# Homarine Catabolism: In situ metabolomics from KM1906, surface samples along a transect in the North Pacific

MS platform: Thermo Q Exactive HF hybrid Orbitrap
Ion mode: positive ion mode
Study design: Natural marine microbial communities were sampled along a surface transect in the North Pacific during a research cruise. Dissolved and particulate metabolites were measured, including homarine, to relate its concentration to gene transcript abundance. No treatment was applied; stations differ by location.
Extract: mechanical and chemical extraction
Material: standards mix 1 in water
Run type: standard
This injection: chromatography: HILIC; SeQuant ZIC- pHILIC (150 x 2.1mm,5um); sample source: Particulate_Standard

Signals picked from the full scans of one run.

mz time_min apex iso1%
229.199 11.78 2.5e4 -
129.102 11.78 2.4e4 -
110.060 11.80 2.7e4 -
62.982 11.81 3.2e4 -
115.087 11.83 1.2e5 -
200.103 11.83 8.2e4 -
133.097 11.83 4.0e4 -
245.007 11.83 2.7e4 -
73.065 11.83 2.6e4 -
241.096 11.83 2.5e4 -
177.100 11.84 6.8e4 -
141.066 11.84 5.5e4 -
297.049 11.84 4.5e4 -
105.045 11.84 3.8e4 -
241.004 11.84 3.3e4 -
170.118 11.84 2.8e4 -
120.056 11.84 2.7e4 -
116.034 11.84 2.5e4 -
213.077 11.84 2.5e4 -
130.159 11.86 1.1e5 -
90.038 11.86 2.8e4 -
234.185 11.87 3.6e4 -
101.028 11.87 2.6e4 -
275.091 11.87 2.4e4 -
159.048 11.89 8.3e4 -
88.040 11.89 6.7e4 -
140.034 11.89 6.2e4 -
112.076 11.89 3.0e4 -
243.027 11.90 4.8e4 -
242.034 11.90 2.5e4 -
118.035 11.92 1.1e5 -
95.024 11.92 1.1e5 -
376.965 11.92 2.4e4 -
74.024 11.93 3.6e4 -
318.975 11.93 3.3e4 -
261.033 11.93 3.1e4 -
169.122 11.93 2.5e4 -
197.041 11.95 5.9e4 -
238.067 11.95 3.7e4 -
255.029 11.95 3.2e4 -
